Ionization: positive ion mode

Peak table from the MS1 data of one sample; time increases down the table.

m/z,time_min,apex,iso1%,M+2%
560.518,17.20,3.0e1,-,-
554.563,17.21,4.7e1,-,-
146.984,17.21,4.6e1,-,-
546.503,17.21,3.7e1,-,-
588.545,17.21,3.5e1,-,-
553.557,17.21,3.4e1,-,-
628.567,17.21,3.1e1,-,-
631.604,17.21,2.7e1,-,-
158.970,17.21,2.6e1,-,-
718.723,17.21,2.2e1,-,-
544.483,17.21,2.1e1,-,-
391.285,17.21,2.1e1,-,-
675.660,17.21,2.0e1,-,-
744.714,17.21,1.3e1,-,-
510.503,17.22,3.8e1,-,-
690.692,17.22,3.1e1,-,-
673.651,17.22,2.5e1,-,-
575.423,17.22,2.2e1,-,-
494.483,17.22,1.9e1,-,-
105.958,17.22,1.2e1,-,-
632.615,17.23,5.1e1,-,-
590.574,17.23,4.9e1,-,-
526.529,17.23,4.4e1,-,-
539.539,17.23,2.9e1,-,-
672.642,17.23,2.8e1,-,-
685.626,17.23,1.4e1,-,-
504.459,17.23,1.4e1,-,-
733.746,17.23,1.0e1,-,-
567.442,17.23,7.1e0,-,-
536.515,17.23,3.9e1,-,-
569.482,17.23,1.7e1,-,-
593.584,17.24,3.8e1,-,-
443.341,17.24,3.8e1,-,-
674.670,17.24,3.6e1,-,-
556.583,17.24,2.9e1,-,-
406.335,17.24,2.2e1,-,-
507.467,17.24,1.4e1,-,-
399.322,17.25,3.9e1,-,-
678.698,17.25,3.1e1,-,-
656.622,17.25,2.7e1,-,-
558.484,17.25,1.9e1,-,-
717.735,17.25,9.4e0,-,-
581.588,17.26,4.0e1,-,-
579.567,17.26,3.4e1,-,-
549.513,17.26,2.8e1,-,-
567.573,17.26,2.6e1,-,-
617.580,17.26,2.4e1,-,-
698.676,17.26,1.9e1,-,-
102.096,17.26,1.8e1,-,-
667.695,17.26,1.3e1,-,-
486.503,17.26,1.2e1,-,-
627.698,17.26,1.1e1,-,-
493.457,17.26,1.1e1,-,-
723.673,17.26,9.1e0,-,-
124.089,17.26,9.1e0,-,-
540.551,17.27,4.2e1,42,-
689.684,17.27,1.7e1,-,-
618.598,17.28,4.9e1,-,-
616.584,17.28,3.6e1,-,-
633.604,17.28,3.3e1,-,-
704.710,17.28,2.9e1,-,-
628.584,17.28,2.8e1,-,-
716.709,17.28,2.1e1,-,-
668.605,17.28,1.6e1,-,-
595.604,17.28,3.4e1,-,-
548.511,17.28,3.4e1,-,-
666.693,17.28,3.2e1,-,-
563.544,17.28,2.7e1,-,-
399.310,17.29,3.4e1,-,-
551.528,17.29,2.7e1,-,-
653.691,17.29,1.1e1,-,-
124.089,17.29,9.1e0,-,-
690.682,17.30,3.9e1,-,-
644.623,17.30,3.9e1,-,-
625.665,17.30,1.9e1,-,-
173.083,17.30,1.0e1,-,-
531.402,17.31,3.1e1,-,-
559.501,17.31,1.8e1,-,-
464.419,17.31,1.4e1,-,-
503.429,17.31,1.0e1,-,-
182.196,17.32,4.1e1,-,-
654.645,17.32,2.4e1,-,-
571.488,17.32,1.8e1,-,-
621.432,17.32,1.3e1,-,-
574.536,17.33,3.5e1,-,-
391.283,17.33,2.6e1,-,-
642.590,17.33,2.4e1,-,-
520.498,17.33,2.1e1,-,-
315.184,17.33,1.0e1,-,-
590.569,17.34,4.8e1,-,-
413.269,17.34,3.5e1,-,-
537.518,17.34,2.4e1,-,-
519.453,17.34,2.2e1,-,-
509.487,17.34,2.2e1,-,-
498.510,17.34,2.0e1,-,-
657.602,17.34,1.7e1,-,-
696.638,17.34,1.6e1,-,-
481.457,17.34,1.4e1,-,-
365.898,17.34,1.0e1,-,-
604.581,17.34,5.0e1,-,-
551.544,17.34,3.2e1,-,-
522.497,17.34,2.7e1,-,-
217.113,17.34,2.6e1,-,-
545.470,17.34,2.4e1,-,-
141.968,17.34,1.6e1,-,-
149.939,17.34,1.0e1,-,-
821.515,17.34,6.1e0,-,-
618.598,17.35,4.8e1,-,-
650.637,17.35,4.5e1,-,-
602.574,17.35,4.2e1,-,-
339.346,17.35,2.8e1,-,-
680.710,17.35,2.5e1,-,-
506.474,17.35,2.1e1,-,-
601.563,17.35,1.8e1,-,-
669.610,17.35,1.5e1,-,-
568.583,17.36,4.3e1,-,-
690.691,17.36,3.1e1,-,-
129.991,17.36,2.7e1,-,-
215.136,17.36,2.5e1,-,-
611.618,17.36,2.3e1,-,-
556.583,17.36,2.1e1,-,-
545.490,17.36,1.8e1,-,-
430.924,17.36,1.2e1,-,-
635.644,17.37,3.7e1,-,-
659.632,17.37,2.6e1,-,-
534.505,17.37,2.5e1,-,-
561.502,17.37,2.3e1,-,-
685.665,17.37,1.1e1,-,-
173.084,17.37,1.1e1,-,-
550.540,17.38,4.8e1,-,-
652.672,17.38,4.1e1,-,-
526.543,17.38,4.1e1,-,-
413.280,17.38,2.6e1,-,-
645.619,17.38,2.3e1,-,-
393.300,17.38,1.4e1,-,-
715.205,17.38,9.1e0,-,-
301.159,17.38,8.9e0,-,-
535.497,17.39,2.6e1,-,-
631.592,17.39,2.6e1,-,-
684.641,17.39,2.5e1,-,-
675.673,17.39,1.7e1,-,-
588.542,17.39,3.6e1,-,-
514.536,17.39,1.1e1,-,-
112.115,17.39,8.1e0,-,-
607.598,17.40,3.7e1,-,-
630.591,17.40,3.5e1,-,-
656.612,17.40,2.8e1,-,-
523.501,17.40,2.7e1,-,-
667.688,17.40,1.8e1,-,-
697.645,17.40,1.4e1,-,-
495.467,17.40,1.3e1,-,-
182.196,17.41,4.2e1,-,-
561.514,17.41,2.7e1,-,-
129.995,17.41,2.3e1,-,-
493.449,17.41,1.3e1,-,-
653.566,17.41,9.1e0,-,-
624.647,17.42,4.1e1,-,-
705.710,17.42,1.3e1,-,-
105.955,17.42,1.1e1,-,-
536.520,17.43,3.9e1,-,-
273.175,17.43,3.8e1,-,-
666.681,17.43,2.7e1,-,-
714.683,17.43,2.2e1,-,-
558.500,17.43,2.0e1,-,-
641.577,17.43,1.9e1,-,-
738.685,17.43,1.1e1,-,-
112.115,17.43,8.1e0,-,-
797.512,17.44,4.6e1,-,-
602.564,17.44,3.4e1,-,-
522.510,17.44,3.3e1,-,-
520.478,17.45,1.8e1,-,-
744.748,17.45,1.3e1,-,-
507.466,17.45,1.3e1,-,-
301.170,17.45,1.0e1,-,-
481.466,17.45,8.1e0,-,-
273.172,17.45,4.6e1,-,-
548.521,17.45,4.2e1,-,-
688.667,17.45,3.2e1,-,-
577.546,17.45,3.1e1,-,-
647.621,17.45,2.7e1,-,-
553.568,17.45,2.3e1,-,-
236.981,17.45,1.5e1,-,-
699.639,17.45,1.5e1,-,-
683.629,17.45,1.5e1,-,-
489.417,17.45,1.2e1,-,-
362.932,17.45,1.2e1,-,-
662.651,17.46,4.4e1,-,-
692.700,17.46,3.0e1,-,-
599.527,17.46,1.6e1,-,-
331.222,17.46,1.2e1,-,-
217.108,17.47,2.5e1,-,-
532.488,17.47,2.4e1,-,-
558.507,17.47,2.3e1,-,-
572.505,17.47,2.2e1,-,-
492.455,17.47,1.5e1,-,-
271.155,17.47,7.6e0,-,-
568.573,17.48,4.7e1,-,-
591.555,17.48,2.9e1,-,-
619.591,17.48,2.8e1,-,-
661.651,17.48,2.6e1,-,-
640.575,17.48,2.5e1,-,-
549.518,17.48,2.4e1,-,-
480.444,17.48,1.4e1,-,-
582.592,17.49,4.7e1,-,-
678.689,17.49,4.4e1,-,-
579.577,17.49,4.1e1,-,-
588.555,17.49,3.5e1,-,-
651.656,17.49,2.6e1,-,-
545.487,17.49,2.3e1,-,-
576.397,17.49,7.2e0,-,-
538.533,17.50,5.0e1,-,-
550.532,17.50,4.3e1,-,-
565.560,17.50,3.6e1,-,-
637.646,17.50,3.2e1,-,-
265.972,17.50,3.2e1,-,-
631.590,17.50,3.0e1,-,-
600.557,17.50,2.8e1,-,-
586.542,17.50,2.1e1,-,-
149.028,17.50,9.1e0,-,-
690.698,17.50,3.7e1,-,-
510.507,17.50,3.1e1,39,-
702.684,17.50,2.6e1,-,-
250.183,17.50,1.2e1,-,-
610.629,17.51,4.9e1,-,-
644.612,17.51,4.4e1,-,-
674.664,17.51,4.0e1,-,-
576.547,17.51,3.8e1,-,-
705.705,17.51,1.3e1,-,-
184.982,17.51,7.1e0,-,-
562.541,17.52,4.2e1,-,-
182.192,17.52,3.9e1,-,-
534.512,17.52,3.3e1,-,-
657.600,17.52,2.1e1,-,-
215.127,17.52,1.9e1,-,-
443.331,17.52,1.8e1,-,-
524.524,17.53,3.8e1,-,-
680.699,17.53,2.6e1,-,-
546.507,17.53,2.3e1,-,-
304.986,17.53,1.4e1,-,-
516.452,17.53,9.1e0,-,-
552.553,17.54,4.9e1,56,-
650.673,17.54,4.8e1,-,-
624.641,17.54,4.0e1,-,-
522.499,17.54,3.7e1,-,-
524.515,17.54,3.4e1,-,-
670.631,17.54,2.9e1,-,-
706.709,17.54,2.4e1,-,-
598.531,17.54,2.1e1,-,-
506.476,17.55,2.6e1,-,-
677.679,17.55,2.4e1,-,-
541.554,17.55,2.4e1,-,-
654.608,17.55,2.2e1,-,-
495.475,17.55,1.4e1,-,-
660.653,17.56,4.2e1,-,-
413.276,17.56,3.3e1,-,-
684.639,17.56,2.1e1,-,-
571.498,17.56,1.7e1,-,-
696.639,17.56,1.3e1,-,-
112.115,17.56,1.2e1,-,-
483.474,17.56,1.1e1,-,-
672.630,17.56,3.8e1,-,-
649.653,17.56,2.4e1,-,-
496.472,17.56,2.0e1,-,-
599.542,17.56,1.6e1,-,-
710.648,17.56,1.1e1,-,-
754.763,17.56,8.1e0,-,-
590.566,17.57,4.9e1,-,-
576.556,17.57,4.4e1,-,-
568.582,17.57,3.9e1,-,-
588.546,17.57,3.1e1,-,-
656.608,17.57,2.4e1,-,-
229.145,17.57,1.7e1,-,-
111.022,17.57,1.0e1,-,-
676.666,17.58,3.4e1,-,-
678.680,17.58,2.2e1,-,-
687.658,17.58,1.8e1,-,-
544.494,17.58,1.3e1,-,-
481.432,17.58,1.0e1,-,-
623.628,17.59,3.3e1,-,-
574.533,17.59,2.7e1,-,-
487.375,17.59,2.2e1,-,-
365.901,17.59,1.5e1,-,-
595.598,17.60,2.6e1,-,-
628.593,17.60,2.2e1,-,-
626.598,17.60,2.1e1,-,-
498.513,17.60,1.6e1,-,-
524.523,17.61,3.4e1,-,-
720.712,17.61,2.3e1,-,-
690.678,17.61,2.2e1,-,-
570.597,17.61,2.1e1,-,-
511.507,17.61,1.9e1,-,-
503.443,17.61,1.0e1,-,-
491.433,17.61,1.0e1,-,-
105.958,17.61,4.3e1,-,-
671.626,17.61,2.1e1,-,-
616.586,17.62,2.7e1,-,-
232.017,17.62,1.7e1,-,-
552.548,17.63,4.8e1,-,-
469.940,17.63,4.2e1,-,-
452.416,17.63,7.1e0,-,-
638.658,17.64,3.6e1,-,-
588.550,17.64,3.4e1,-,-
593.584,17.64,3.3e1,-,-
642.600,17.64,3.2e1,-,-
413.276,17.64,3.1e1,-,-
841.825,17.64,1.9e1,-,-
304.987,17.64,1.3e1,-,-
173.081,17.64,1.2e1,-,-
1113.729,17.64,8.1e0,-,-
565.546,17.65,2.7e1,-,-
803.802,17.65,1.1e1,-,-
680.708,17.66,3.3e1,-,-
734.804,17.66,2.9e1,-,-
537.914,17.66,2.7e1,-,-
326.878,17.66,2.6e1,-,-
603.569,17.66,2.5e1,-,-
217.111,17.66,2.3e1,-,-
520.486,17.66,2.2e1,-,-
542.553,17.66,1.8e1,-,-
646.626,17.67,4.8e1,-,-
560.508,17.67,3.0e1,-,-
572.513,17.67,2.1e1,-,-
716.737,17.67,2.0e1,-,-
215.132,17.67,1.6e1,-,-
124.087,17.67,1.4e1,-,-
1045.783,17.67,1.3e1,-,-
566.565,17.67,4.9e1,-,-
770.850,17.67,4.8e1,-,-
632.612,17.67,4.7e1,-,-
616.575,17.67,4.1e1,-,-
974.809,17.67,2.3e1,-,-
714.681,17.67,2.3e1,-,-
326.889,17.67,1.9e1,-,-
1006.757,17.67,1.9e1,-,-
773.808,17.67,1.8e1,-,-
554.560,17.68,4.4e1,-,-
673.883,17.68,2.9e1,-,-
217.104,17.68,2.1e1,-,-
462.853,17.68,1.8e1,-,-
250.187,17.68,1.3e1,-,-
631.590,17.69,3.1e1,-,-
301.160,17.69,1.3e1,-,-
562.537,17.70,4.6e1,-,-
637.632,17.70,4.3e1,-,-
652.664,17.70,4.1e1,-,-
663.671,17.70,3.6e1,-,-
661.642,17.70,3.1e1,-,-
656.614,17.70,2.7e1,-,-
645.602,17.70,2.4e1,-,-
732.737,17.70,1.7e1,-,-
507.468,17.70,1.7e1,-,-
584.635,17.70,1.5e1,-,-
644.607,17.71,4.1e1,-,-
688.668,17.71,3.9e1,-,-
635.641,17.71,2.9e1,-,-
555.562,17.71,2.5e1,-,-
628.582,17.71,2.4e1,-,-
720.729,17.71,1.6e1,-,-
870.771,17.71,1.6e1,-,-
712.672,17.71,1.3e1,-,-
605.581,17.72,3.4e1,-,-
581.590,17.72,3.1e1,-,-
670.628,17.72,2.7e1,-,-
549.512,17.72,2.3e1,-,-
495.852,17.72,1.1e1,-,-
610.622,17.72,4.8e1,-,-
602.569,17.72,4.1e1,-,-
651.663,17.72,3.9e1,-,-
498.507,17.72,2.1e1,-,-
102.133,17.72,1.6e1,-,-
713.667,17.72,1.3e1,-,-
782.723,17.72,1.0e1,-,-
590.562,17.73,4.5e1,-,-
512.520,17.73,2.8e1,-,-
494.471,17.73,1.8e1,-,-
482.476,17.73,1.7e1,-,-
584.499,17.73,1.6e1,-,-
304.979,17.73,1.5e1,-,-
699.654,17.73,1.4e1,-,-
569.859,17.73,9.1e0,-,-
129.992,17.74,3.8e1,-,-
577.551,17.74,2.9e1,-,-
520.495,17.74,2.5e1,-,-
557.473,17.74,1.7e1,-,-
660.640,17.75,4.3e1,-,-
672.650,17.75,3.8e1,-,-
565.552,17.75,3.2e1,-,-
586.534,17.75,2.9e1,-,-
215.131,17.75,2.7e1,-,-
510.499,17.76,2.9e1,-,-
716.717,17.76,2.7e1,-,-
326.880,17.76,1.5e1,-,-
538.533,17.77,5.0e1,-,-
564.555,17.77,4.9e1,-,-
582.600,17.77,4.5e1,-,-
664.668,17.77,4.1e1,-,-
658.619,17.77,3.6e1,-,-
652.673,17.77,3.3e1,-,-
541.563,17.77,2.3e1,-,-
659.634,17.77,2.3e1,-,-
